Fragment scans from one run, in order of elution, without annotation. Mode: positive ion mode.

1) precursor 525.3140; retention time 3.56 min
strong (>30%): 133.0847 177.1104 221.1376 371.2257 415.2506 516.3102 517.9596 518.2948 521.9816 522.3182 523.6353
medium (5-30%): 239.1460 522.6505 523.2792

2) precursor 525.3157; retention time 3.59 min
strong (>30%): 133.0854 177.1117 415.2533 523.6346
medium (5-30%): 221.1384 239.1470 283.1736 327.2006 371.2254 459.2775 503.3056 517.9598 521.9824 523.2788

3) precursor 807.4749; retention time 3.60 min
strong (>30%): 804.4899 804.9898 805.4913 807.4674
medium (5-30%): 133.0847 134.0873 177.1109 393.2097 437.2354 481.2598 525.2906 795.9684 796.4737 798.9618

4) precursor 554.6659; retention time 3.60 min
strong (>30%): 133.0856 177.1120 195.1205 221.1350 327.1983 371.2244 415.2535 437.2343 545.6566 547.3115 547.6425 551.3286 551.6685 552.9824

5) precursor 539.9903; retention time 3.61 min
strong (>30%): 133.0847 538.3073 539.9841
medium (5-30%): 177.1106 221.1374 327.2014 415.2535 525.3009 531.3158 532.6412 532.9696 536.6608 536.9978 537.9574

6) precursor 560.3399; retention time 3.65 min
strong (>30%): 133.0855 371.2276 525.2902 547.3148 552.9811 553.3243 554.6481 554.9874 558.6581
medium (5-30%): 327.2000 349.1819 437.2355 555.3145 557.2904

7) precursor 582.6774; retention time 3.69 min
strong (>30%): 133.0852 221.1378 371.2250 575.0099 580.6887 581.0221 582.6725
medium (5-30%): 177.1134 265.1628 327.2014 419.2373 437.2348 503.3059 577.0009

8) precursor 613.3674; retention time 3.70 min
strong (>30%): 133.0843 177.1111 604.3538 606.0200 610.0386 610.3730 610.7050 611.6844
medium (5-30%): 283.1723 327.2057 604.6936 605.0259 606.6753 611.3437

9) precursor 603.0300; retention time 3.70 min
strong (>30%): 133.0848 177.1122 393.2083 437.2307 481.2585 525.2890 595.3585 597.0149 597.3478 597.6830 598.6743 599.3399 601.0399 603.0227

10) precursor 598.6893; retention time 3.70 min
strong (>30%): 133.0852 177.1108 569.3161 595.3630 595.6921 596.0281 597.0132 598.6830
medium (5-30%): 221.1374 371.2263 437.2356 481.2612 525.2899 596.3204

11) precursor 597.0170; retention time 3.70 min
strong (>30%): 133.0852 177.1118 221.1368 595.3632 597.0112
medium (5-30%): 111.0455 239.1480 569.3152 570.0007 584.0000 589.6827 590.0228 592.3419 594.3305

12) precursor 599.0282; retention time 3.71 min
strong (>30%): 133.0847 177.1108 597.3450 599.0195
medium (5-30%): 221.1370 283.1755 327.2003 371.2246 481.2552 591.3469 595.3594 595.6944 596.3598 597.0123

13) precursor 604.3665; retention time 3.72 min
strong (>30%): 133.0844 177.1115 261.1299 283.1714 365.1280 525.2842 595.3582 597.0126 598.6583 599.0123 600.3478 601.3674 602.3403 602.6845

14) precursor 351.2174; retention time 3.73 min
strong (>30%): 351.2127
medium (5-30%): 153.0866 211.1317 334.2054 349.1560 349.1967
weak (<5%): 129.0712 135.0800 135.1170 150.9857 164.0726 167.1102 170.1178 180.0743

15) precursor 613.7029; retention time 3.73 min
strong (>30%): 133.0868 177.1136 611.6912 613.6960
medium (5-30%): 134.0859 265.1605 327.1997 547.3225 569.3158 610.0447 610.3643 610.7057 611.3450 612.0209

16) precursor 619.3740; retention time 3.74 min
strong (>30%): 131.0688 133.0852 221.1413 327.1922 349.1858 481.2619 525.2899 569.3116 611.6982 613.3420 614.0292 617.0963 617.3629 617.8363

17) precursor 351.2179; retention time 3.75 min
strong (>30%): 211.1302 349.1582 349.1977
medium (5-30%): 111.0779 121.1007 123.1175 183.0977 186.0647 193.1494 219.1473 234.0857 264.1560 293.1436 348.2670

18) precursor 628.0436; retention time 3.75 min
strong (>30%): 131.0684 133.0846 177.1096 209.0807 525.2879 619.3854 624.7167 625.0452 625.3945 626.3618
medium (5-30%): 181.0488 617.8450 619.7079 625.3430

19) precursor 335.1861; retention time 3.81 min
strong (>30%): 335.1814
medium (5-30%): 115.0543 145.1029 150.0589 162.0855 228.0957 239.1400 253.1827 254.1675 261.1499 271.1197 297.0735 315.1202 333.1613

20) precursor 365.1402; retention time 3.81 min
strong (>30%): 365.1352
medium (5-30%): 135.1193 171.0734 192.0376 203.1425 215.0957 239.1255 267.1583 285.9065 311.0367 345.1353 348.2025 363.1864 363.1966

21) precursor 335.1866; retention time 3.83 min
strong (>30%): 106.1060 111.0842 120.0768 149.1518 150.0599 171.1118 177.9410 195.1051 207.1347 228.1677 260.1292 262.2144 333.1647 333.2030

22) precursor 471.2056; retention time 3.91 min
strong (>30%): 309.1456
medium (5-30%): 105.0697 151.1177 181.1057 197.0568 211.0561 235.0750 259.1714 261.1071 264.0302 311.1540 451.3382 469.1880 469.2441

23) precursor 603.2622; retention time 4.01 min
strong (>30%): 261.1095 365.1348
medium (5-30%): 195.1384 197.0092 337.1152 363.1777 364.0471 365.1909 366.1380 371.1485 387.2063 404.2074 585.6736 596.7826

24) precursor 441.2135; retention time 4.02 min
strong (>30%): 441.2078
medium (5-30%): 303.1835 439.2356
weak (<5%): 109.0630 128.0635 130.0760 163.1185 170.1100 186.0837 233.1012 250.0164 265.0745 339.1959 375.1850

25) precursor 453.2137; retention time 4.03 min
strong (>30%): 451.2632 453.2073
medium (5-30%): 119.0789 148.9891 151.1470 211.1252 214.0530 218.1065 274.1265 335.1797 336.1927 393.2127 433.2083 434.2087

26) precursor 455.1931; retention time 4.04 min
strong (>30%): 455.1871
medium (5-30%): 453.2103
weak (<5%): 123.0425 149.0945 171.0990 175.1303 180.0941 204.1837 261.1101 321.7301 377.2288 382.1332 452.2617 453.2722

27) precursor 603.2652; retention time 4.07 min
strong (>30%): 261.1075 365.1337
medium (5-30%): 121.0438 131.0870 133.0703 134.0721 210.1154 262.1125 331.1521 366.1378 367.2141 395.1335 458.2108 567.3293

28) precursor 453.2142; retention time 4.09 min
strong (>30%): 451.2647
medium (5-30%): 110.0714 131.0484 133.0727 155.1011 213.0421 227.1240 279.1596 287.1518 307.2197 321.1315 336.1884 435.2808 451.2241

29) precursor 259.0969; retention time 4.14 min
strong (>30%): 159.1375 257.2485 259.0948
medium (5-30%): 101.0558 119.0875 125.0353 131.1006 149.1348 151.1078 153.0865 174.1555 181.1617 201.2342 239.0517

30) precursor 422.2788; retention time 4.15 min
strong (>30%): 387.2370
medium (5-30%): 107.0843 121.0526 125.0948 132.0448 177.0536 203.1481 205.0767 217.1435 227.1264 245.1370 369.2228 388.2399 405.2513

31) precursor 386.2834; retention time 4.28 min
strong (>30%): 386.2786
medium (5-30%): 109.0988 111.1052 120.0594 120.0942 182.0902 211.1513 227.1307 333.2611 341.2764 345.9521 349.1929 357.1461 384.2434

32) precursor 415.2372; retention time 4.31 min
strong (>30%): 171.1022 189.1113 227.1263 229.1508 397.2207
medium (5-30%): 107.0837 125.0952 197.0762 209.1148 223.1297 365.2280 381.2274 398.2268 413.2644

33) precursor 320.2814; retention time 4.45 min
strong (>30%): 302.2680 320.2770
medium (5-30%): 102.0544 135.0385 139.1118 153.9858 188.1316 193.1191 237.2222 257.0696 259.1361 266.2454 284.2534 303.2750

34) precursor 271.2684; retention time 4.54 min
strong (>30%): 240.2306 271.2722
medium (5-30%): 103.0764 109.1024 135.1145 150.1342 167.1023 173.1318 230.2133 241.2332 247.2281 254.2459 255.2491 269.2141

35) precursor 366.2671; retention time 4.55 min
strong (>30%): 113.0794 213.9743 217.1472 218.0857 273.1955 311.1520 326.6842 347.1772 362.0543 363.1749 363.9672 364.1813 364.2593 366.2633

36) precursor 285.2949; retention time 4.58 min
strong (>30%): 240.2306
medium (5-30%): 103.0744 106.0886 110.1036 111.0800 147.0396 159.1425 241.2379 260.1291
weak (<5%): 121.1051 177.1541 226.1211 229.2165 283.1932

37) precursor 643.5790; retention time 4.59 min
strong (>30%): 240.2300 343.2939
medium (5-30%): 105.0702 149.0935 202.0868 232.1278 249.0616 301.2824 311.1873 344.3016 538.9857 568.8597 592.2888 643.5737

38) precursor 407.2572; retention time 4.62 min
strong (>30%): 407.2513
medium (5-30%): 121.0394 121.0985 124.0790 139.0491 251.1985 303.1904 316.1097 369.2894 387.2415 388.2868 389.2461 404.7112 405.2141

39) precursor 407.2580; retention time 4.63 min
strong (>30%): 407.2521
medium (5-30%): 93.0454 109.1004 121.0389 125.0998 139.0499 161.0721 189.9713 207.1061 251.1590 285.1876 375.2122 404.1452 405.2586

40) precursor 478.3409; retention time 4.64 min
strong (>30%): 316.2842 478.3346
medium (5-30%): 93.0699 129.0893 149.0911 165.0937 183.0985 227.1269 253.1321 257.2545 318.2851 423.2494 443.3188 475.2591

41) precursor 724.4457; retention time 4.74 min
strong (>30%): 409.1599 410.1627
medium (5-30%): 108.0913 124.0847 264.1558 280.2617 302.2804 316.2842 317.2854 337.1010 337.1702 349.2173 452.4323 652.3629

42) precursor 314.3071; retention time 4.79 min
strong (>30%): 105.0325 109.0994 133.1047 149.0598 277.2095 280.2582 297.1443
medium (5-30%): 151.0761 158.0909 201.0860 219.2207 237.1895 251.1084 285.1135

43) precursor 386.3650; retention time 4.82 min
strong (>30%): 386.3620
medium (5-30%): 102.0877 112.0901 115.0862 197.1307 277.2094 291.1894 369.2702 384.3408
weak (<5%): 135.0083 176.1024 222.0853 349.1616 357.1871

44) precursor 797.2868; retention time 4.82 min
strong (>30%): 365.1333 455.1273
medium (5-30%): 212.0188 236.8925 255.1066 288.2905 365.1962 366.1361 367.0424 367.1401 369.3007 397.1038 425.0859 456.1368

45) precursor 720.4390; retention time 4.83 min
strong (>30%): 288.2888 403.1020 433.1482
medium (5-30%): 91.0516 270.2764 289.2917 290.2989 371.0615 404.1067 405.1043 417.1190 434.1514
weak (<5%): 215.8076 357.0969

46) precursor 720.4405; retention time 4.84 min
strong (>30%): 288.2879 403.1028 433.1472
medium (5-30%): 106.0866 209.1539 245.1519 270.2806 287.1591 289.2906 385.0843 418.1257 434.1518 710.9218 717.4149

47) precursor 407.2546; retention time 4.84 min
strong (>30%): 389.2389 407.2528
medium (5-30%): 112.0544 121.0404 127.0217 129.0689 140.9963 145.1124 151.1494 155.1078 195.1161 235.1332 402.2950 405.2238

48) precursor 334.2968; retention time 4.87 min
strong (>30%): 316.2821 332.3149 334.2932
medium (5-30%): 98.9919 106.0752 149.0598 153.0914 155.1053 198.2277 207.1031 209.1211 264.1333 298.2693 317.2900

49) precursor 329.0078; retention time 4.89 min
strong (>30%): 98.9835 149.0581 174.9907 251.0004
medium (5-30%): 105.0343 116.9944 135.1169 176.9879 183.0962 265.2138 286.2818 294.2797 295.2817 327.1876

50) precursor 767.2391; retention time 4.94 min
strong (>30%): 395.1079
medium (5-30%): 223.1503 249.1493 365.0621 366.0629 396.1107 397.1173 423.1592 461.2672 576.0570
weak (<5%): 119.0832 145.0694 479.1796 633.1247

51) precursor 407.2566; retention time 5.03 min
strong (>30%): 407.2520
medium (5-30%): 93.0417 121.0387 389.2441 390.2504
weak (<5%): 122.0413 127.0754 133.1046 206.0173 221.0820 320.3087 341.2384 353.2527 391.2856

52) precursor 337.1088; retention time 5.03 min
strong (>30%): 337.1050
medium (5-30%): 149.1007 159.0723 212.0767 216.1816 247.1732 287.2054 289.1359 299.1019 301.1030 301.8797 319.1960 331.2279 335.2167

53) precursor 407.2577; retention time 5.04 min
strong (>30%): 407.2517
medium (5-30%): 121.0388 389.2441 390.2433
weak (<5%): 125.1332 149.0620 157.1096 163.0767 203.1425 211.1340 214.0909 227.1388 382.1606 405.2700

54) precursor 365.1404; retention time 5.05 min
strong (>30%): 120.0659 149.0595 229.1900 252.2376 284.2616 290.1376 324.1490 329.1436 348.2508 349.2529 363.1652
medium (5-30%): 147.0517 211.1513 217.1182

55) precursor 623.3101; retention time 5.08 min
strong (>30%): 623.3019
medium (5-30%): 146.0961 164.0454 193.1191 286.2662 402.6740 435.2479 517.3293 599.1017 620.3741 621.3568 621.3900 621.4385 621.6165

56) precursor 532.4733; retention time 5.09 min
strong (>30%): 282.2773 369.3495
medium (5-30%): 145.1005 159.0849 159.1150 193.1550 249.1433 283.2791 315.1737 370.3494 419.1363 431.2297 495.9842 520.5042

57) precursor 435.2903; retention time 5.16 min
strong (>30%): 119.0850 435.2849
medium (5-30%): 100.9679 107.0851 120.0874 121.0372 123.1131 135.0775 136.0828 180.0768 281.1368 415.2046 415.2424 417.2720

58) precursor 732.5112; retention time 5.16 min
strong (>30%): 318.2993
medium (5-30%): 282.2779 300.2880 316.3200 317.3260 319.3030
weak (<5%): 120.1006 254.2809 264.2667 268.2580 320.3071 415.2156 437.1910 732.5078

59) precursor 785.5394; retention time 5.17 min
strong (>30%): 268.2626 371.3258
medium (5-30%): 269.2661 372.3289
weak (<5%): 270.2679 373.3311

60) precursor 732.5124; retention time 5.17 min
strong (>30%): 316.3203 318.2997
medium (5-30%): 317.3224 319.3023
weak (<5%): 102.0916 119.0818 264.2691 265.2485 271.2702 282.2776 300.2913 320.3096 371.3287 437.1888

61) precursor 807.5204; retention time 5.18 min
strong (>30%): 393.3073
medium (5-30%): 126.0523 268.2614 290.2472 335.3030 390.8049 394.3095 395.3116 437.1890
weak (<5%): 144.9258 187.1512 269.2635 391.2098 393.2243

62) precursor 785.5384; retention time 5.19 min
strong (>30%): 268.2621 371.3263
medium (5-30%): 269.2652 372.3283
weak (<5%): 211.2041 270.2675 373.3341

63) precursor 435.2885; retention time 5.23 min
strong (>30%): 435.2824
medium (5-30%): 109.0630 111.0423 121.0371 134.0928 136.0823 139.0484 141.0908 217.1210 221.2269 247.0825 261.0020 417.2693 433.2567

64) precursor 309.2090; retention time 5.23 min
strong (>30%): 99.0790 107.0830 138.0959 153.0890 163.1121 207.1357 231.0496 259.1295 273.1880 283.8493 291.1970 293.2058 306.2767 309.2073

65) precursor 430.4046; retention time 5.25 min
strong (>30%): 282.2783 430.3985
medium (5-30%): 119.0858 133.0610 133.1000 135.0775 191.1072 265.1131 281.1291 298.2784 343.3311 383.2453 393.2621 421.7817

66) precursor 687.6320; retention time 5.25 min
strong (>30%): 344.3139
medium (5-30%): 97.0648 153.1290 267.1597 278.2880 288.2636 306.2770 308.2928 309.3025 326.3010 335.2197 345.3199 653.3636 670.3976

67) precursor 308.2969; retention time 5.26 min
strong (>30%): 308.2928
medium (5-30%): 97.1000 123.0732 134.0950 141.0883 216.1522 235.1330 267.1889 275.2003 278.2830 290.2761 291.2931 301.1579 306.2788

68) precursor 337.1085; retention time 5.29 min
strong (>30%): 335.2179
medium (5-30%): 105.0684 107.0521 132.9739 155.1028 160.1174 173.1546 179.1070 192.1393 209.1452 242.1601 243.1822 249.1336 319.2278

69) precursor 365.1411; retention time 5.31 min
strong (>30%): 116.9880 131.0802 137.0931 171.1071 193.1245 209.1165 214.1315 220.0604 297.0836 305.1113 319.1534 347.2437 363.2104 363.2824

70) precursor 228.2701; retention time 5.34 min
strong (>30%): 228.2678
medium (5-30%): 163.9409
weak (<5%): 111.9702 128.9531 131.1120 139.9948 145.9301 149.0958 173.1325 173.1547 181.9452 222.1831 223.1502 225.0818

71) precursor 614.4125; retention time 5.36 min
strong (>30%): 282.2776 283.2794 300.2874
medium (5-30%): 96.0840 105.0314 109.1012 121.1007 149.0600 248.1275 252.2687 264.2676 301.2910 337.1002 611.3443

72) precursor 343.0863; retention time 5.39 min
strong (>30%): 105.0331 149.0586 163.0758 220.9895 283.0224 343.0833
medium (5-30%): 106.0369 226.9852 265.0123 267.0129 284.0279 285.0212 341.2231 341.2937

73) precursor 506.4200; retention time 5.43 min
strong (>30%): 148.0960 282.2766 385.3416 506.4128
medium (5-30%): 131.0901 149.0986 225.1405 227.1418 283.2814 291.2766 386.3379 473.3595 503.3410 504.2690

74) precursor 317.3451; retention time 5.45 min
strong (>30%): 149.0589
medium (5-30%): 105.0329 106.0356 139.1446 150.0632 245.2272
weak (<5%): 107.0903 139.1104 193.1589 207.0316 253.2514 263.2364 295.1199 315.1877

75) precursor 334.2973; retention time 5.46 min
strong (>30%): 149.0590
medium (5-30%): 105.0328 106.0376 150.0607 151.0649 263.2348 281.2424 282.2437 299.2533 332.3163
weak (<5%): 111.1177 167.1770 183.1420 207.0917

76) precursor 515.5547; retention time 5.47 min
strong (>30%): 258.2769 515.5486
medium (5-30%): 177.1065 180.0956 227.0518 237.1374 241.2700 245.1447 259.2800 283.2869 460.3068 490.1170 496.3119 513.3525

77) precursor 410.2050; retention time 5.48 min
strong (>30%): 160.0869 172.9193 177.0904 195.1412 200.0542 236.1495 237.1711 239.1348 257.0057 313.1628 316.1415 345.2016 375.2543 408.2867

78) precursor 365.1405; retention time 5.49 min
strong (>30%): 107.0858 115.0500 143.1076 207.0831 208.1487 209.1211 248.1399 267.1598 287.1649 293.0663 298.8681 323.1463 331.2253 363.2534

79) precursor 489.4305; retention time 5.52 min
strong (>30%): 208.1538 282.2779 489.4250
medium (5-30%): 102.0857 122.0630 146.1120 149.0206 209.1585 246.1646 283.2849 291.2051 454.3441 457.2619 487.3031

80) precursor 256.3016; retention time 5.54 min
strong (>30%): 256.2977
medium (5-30%): 240.2704
weak (<5%): 95.0849 103.0771 109.1045 111.1093 117.0891 139.1082 173.1520 177.1461 195.1800 218.9852 219.2118 239.1776

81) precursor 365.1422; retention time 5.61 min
strong (>30%): 363.1555
weak (<5%): 95.0481 187.0939 191.1081 209.1142 212.1664 237.2193 238.9164 247.1638 281.1725 284.9658 347.2339

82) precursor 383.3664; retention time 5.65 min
strong (>30%): 282.2775 283.2802
medium (5-30%): 98.9839 133.1000 137.9930 252.1774 255.1348 263.1583 277.1729 321.2450 322.3178 337.1409 381.2606 383.3638

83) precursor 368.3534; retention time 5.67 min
strong (>30%): 368.3489
medium (5-30%): 366.1379
weak (<5%): 95.0830 99.0809 136.9324 146.0719 151.1176 165.1242 170.1125 229.1446 251.1996 274.2679 349.1393 365.1422

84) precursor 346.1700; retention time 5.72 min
strong (>30%): 344.3510
medium (5-30%): 163.0749
weak (<5%): 91.0536 105.0338 119.0479 149.0591 155.0757 164.0734

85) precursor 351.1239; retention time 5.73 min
strong (>30%): 351.1198
medium (5-30%): 110.9711 115.1076 163.0665 167.0845 183.1044 221.0822 265.0616 279.2259 280.1602 294.0110 298.2225 333.2393 349.1981

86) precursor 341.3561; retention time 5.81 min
strong (>30%): 296.2944 327.0746 341.3511
medium (5-30%): 105.0327 106.0383 109.0671 125.1331 152.0609 153.0688 163.0752 168.0512 233.1557 248.9674 319.1533

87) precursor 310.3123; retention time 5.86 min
strong (>30%): 310.3106
medium (5-30%): 95.0869 109.1012 121.0657 163.1071 167.1512 201.1016 275.2085 280.3070 283.1664 288.1293 292.2968 293.2978 308.2098

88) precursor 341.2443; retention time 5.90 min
strong (>30%): 105.0336 163.0744
medium (5-30%): 106.0367 138.0894 164.0774 189.0488 223.0582 296.2973 339.3391
weak (<5%): 93.0660 103.0522 152.0698 238.2592 259.0879

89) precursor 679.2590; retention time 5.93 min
strong (>30%): 337.1039 365.1347
medium (5-30%): 109.0651 183.1475 189.0435 209.1545 227.0610 303.2079 338.1067 366.1364 385.2724 502.2292 573.3500 676.3298

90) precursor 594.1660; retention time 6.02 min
strong (>30%): 149.0236 193.0490 385.0931 577.1324 578.1364
medium (5-30%): 123.0416 139.0719 157.1217 215.1627 219.1240 300.0862 341.0672 349.2595 579.1382

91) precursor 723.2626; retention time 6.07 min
strong (>30%): 381.1084
medium (5-30%): 365.1315 382.1141 383.1064 721.4658
weak (<5%): 246.0461 254.1230 266.1048 284.3286 383.1950 427.1010 433.0440 515.3102 721.4236

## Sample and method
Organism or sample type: Homo sapiens
MS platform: maXis
Run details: material: skin swab
Dataset: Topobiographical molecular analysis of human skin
